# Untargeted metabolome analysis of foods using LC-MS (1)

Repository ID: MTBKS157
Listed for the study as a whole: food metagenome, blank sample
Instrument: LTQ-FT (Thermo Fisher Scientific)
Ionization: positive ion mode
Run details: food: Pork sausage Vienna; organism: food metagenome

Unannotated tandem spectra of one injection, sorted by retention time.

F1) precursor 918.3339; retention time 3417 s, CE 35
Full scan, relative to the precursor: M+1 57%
m/z	Int.
402.483	8.2
611.222	100.0
622.043	8.5
678.242	9.7
820.260	12.6
886.500	45.7
888.136	78.3
900.408	19.3

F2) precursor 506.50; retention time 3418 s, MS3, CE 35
m/z	Int.
162.917	3.2
311.402	9.3
323.429	3.8
447.410	100.0
478.471	2.0

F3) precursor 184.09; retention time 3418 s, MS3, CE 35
m/z	Int.
85.975	100.0

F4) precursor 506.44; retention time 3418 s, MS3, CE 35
m/z	Int.
163.073	3.7
181.160	2.6
447.441	100.0
448.427	23.1

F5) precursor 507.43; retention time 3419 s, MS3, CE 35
m/z	Int.
312.480	5.6
325.359	6.6
401.696	5.3
419.351	30.2
447.208	23.9
448.314	100.0
464.472	11.9

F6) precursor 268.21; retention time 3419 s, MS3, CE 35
m/z	Int.
212.098	100.0
252.102	5.8

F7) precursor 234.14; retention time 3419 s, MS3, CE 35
m/z	Int.
107.907	17.1
110.022	27.2
112.016	16.9
124.099	7.1
125.098	27.6
134.869	10.0
140.174	44.3
145.054	7.1
154.107	4.5
159.047	72.3
160.509	14.6
161.145	38.2
163.924	7.1
172.986	16.8
173.802	7.0
175.042	32.1
176.170	28.5
201.201	100.0
201.928	6.9
216.536	15.0
217.289	28.4
225.386	9.2

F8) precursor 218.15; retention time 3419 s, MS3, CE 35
m/z	Int.
66.807	8.1
80.807	16.9
107.017	12.4
107.863	10.6
121.131	25.6
122.087	59.1
135.998	20.4
137.036	64.6
138.152	84.3
144.915	24.4
149.980	11.8
159.109	32.5
162.093	31.2
189.395	12.8
190.053	29.0
201.209	100.0

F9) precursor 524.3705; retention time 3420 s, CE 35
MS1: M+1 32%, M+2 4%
m/z	Int.
184.050	12.1
506.432	100.0

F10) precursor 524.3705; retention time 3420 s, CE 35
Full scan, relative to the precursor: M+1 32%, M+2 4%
m/z	Int.
184.075	23.0
506.465	100.0
507.487	58.1

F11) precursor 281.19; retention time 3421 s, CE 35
m/z	Int.
152.115	2.8
201.190	6.7
218.187	39.0
234.187	100.0
235.199	8.3
263.208	6.9

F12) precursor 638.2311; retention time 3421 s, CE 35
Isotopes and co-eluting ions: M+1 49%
m/z	Int.
297.313	2.3
308.373	3.2
390.191	2.1
418.951	4.7
462.293	82.0
464.332	100.0
584.323	7.6
620.288	77.7

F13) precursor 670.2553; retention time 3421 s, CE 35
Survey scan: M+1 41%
m/z	Int.
340.026	2.4
382.268	3.1
462.411	24.7
463.429	6.9
464.398	6.1
522.177	3.3
610.420	46.3
611.568	4.3
620.318	7.6
634.402	3.7
638.337	100.0
652.263	40.3

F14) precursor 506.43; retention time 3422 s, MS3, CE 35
m/z	Int.
162.877	3.0
311.368	3.1
447.471	100.0

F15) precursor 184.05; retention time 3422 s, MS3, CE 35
m/z	Int.
86.010	89.1
86.992	24.0
124.948	100.0
157.970	6.4
166.127	26.8

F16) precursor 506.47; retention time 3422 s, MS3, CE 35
m/z	Int.
311.414	3.4
447.328	100.0
448.359	42.3

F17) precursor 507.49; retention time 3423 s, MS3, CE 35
m/z	Int.
163.092	5.8
180.812	3.1
222.186	3.9
311.338	4.4
312.381	6.0
324.575	3.7
447.357	6.2
448.373	100.0
489.713	2.2

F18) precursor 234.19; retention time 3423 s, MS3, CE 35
m/z	Int.
80.681	5.6
98.053	3.7
105.009	3.0
108.184	3.9
110.072	21.7
121.154	4.6
123.348	6.9
124.168	2.3
125.024	6.7
132.882	4.3
140.026	32.6
141.969	11.5
145.020	2.8
146.902	9.1
148.146	6.1
148.994	2.7
157.123	2.8
159.176	54.0
161.015	4.8
164.237	5.1
173.145	10.5
174.010	17.3
175.074	15.5
186.087	3.2
188.185	8.7
199.139	5.8
201.127	100.0
202.118	34.4
206.113	7.0
216.861	40.1

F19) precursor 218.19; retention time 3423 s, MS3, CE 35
m/z	Int.
106.985	6.6
120.789	13.0
135.991	11.7
137.048	42.0
138.080	69.3
145.003	30.0
159.098	22.2
160.948	5.3
190.063	19.3
201.164	100.0

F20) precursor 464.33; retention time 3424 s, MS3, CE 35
m/z	Int.
269.244	2.2
297.247	100.0
391.362	2.2
446.432	7.4

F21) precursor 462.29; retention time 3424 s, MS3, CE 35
m/z	Int.
186.243	2.8
197.163	5.2
225.366	5.5
283.307	3.3
291.143	3.4
295.250	4.5
299.314	4.2
316.088	2.8
330.230	4.2
344.315	17.2
388.407	2.1
389.542	2.9
403.269	100.0
418.301	13.7
419.241	2.8
426.152	3.8
434.432	2.9
444.248	10.6

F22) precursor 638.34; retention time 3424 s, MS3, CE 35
m/z	Int.
240.713	6.2
282.413	6.7
297.093	4.7
457.535	9.9
462.274	56.0
463.350	100.0
464.403	72.4
503.360	7.6
520.289	3.3
540.218	8.3
576.180	6.9
578.371	88.0
602.297	52.1
620.428	61.4

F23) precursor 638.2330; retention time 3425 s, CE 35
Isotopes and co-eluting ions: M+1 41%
m/z	Int.
462.253	84.1
463.406	5.7
464.351	100.0
576.257	2.1
584.330	3.1
590.380	2.5
602.451	7.7
620.367	50.4

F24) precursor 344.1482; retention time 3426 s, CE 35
m/z	Int.
138.097	3.8
175.001	7.0
176.965	37.8
207.074	100.0
311.898	2.4
312.968	3.0
325.405	2.4
326.261	6.7
327.019	3.7

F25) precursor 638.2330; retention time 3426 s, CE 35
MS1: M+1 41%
m/z	Int.
298.156	9.0
462.406	34.6
463.311	78.5
464.222	26.9
465.311	100.0
537.162	2.2
577.472	2.0
585.295	6.3
591.522	2.4
595.244	2.7
598.593	3.2
603.256	14.5
612.112	3.2
620.297	9.3
621.449	68.8

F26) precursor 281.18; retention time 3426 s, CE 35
m/z	Int.
151.897	2.5
152.902	3.4
201.103	5.7
216.257	2.4
217.170	2.1
218.237	34.1
234.271	100.0
235.221	5.0
263.213	9.0

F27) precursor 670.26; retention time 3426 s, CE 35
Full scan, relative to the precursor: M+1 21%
m/z	Int.
462.411	9.9
463.430	6.6
464.303	4.4
550.313	2.5
580.343	2.5
606.616	2.0
610.388	37.6
611.249	2.6
616.494	3.9
620.435	5.8
634.331	4.4
638.359	100.0
641.477	3.4
648.278	2.1
652.379	32.1

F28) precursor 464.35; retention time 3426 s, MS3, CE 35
m/z	Int.
285.203	2.1
297.135	100.0
420.385	5.0
446.372	6.6

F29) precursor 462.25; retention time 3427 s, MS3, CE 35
m/z	Int.
235.900	2.8
239.177	2.9
250.076	2.8
251.247	5.0
267.210	2.7
283.197	8.8
295.128	11.7
297.445	3.3
344.215	19.5
388.363	3.4
390.531	2.3
401.389	5.3
403.189	100.0
416.007	5.6
418.345	16.4
444.327	3.2

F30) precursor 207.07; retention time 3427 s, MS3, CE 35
m/z	Int.
174.977	100.0
179.018	3.8
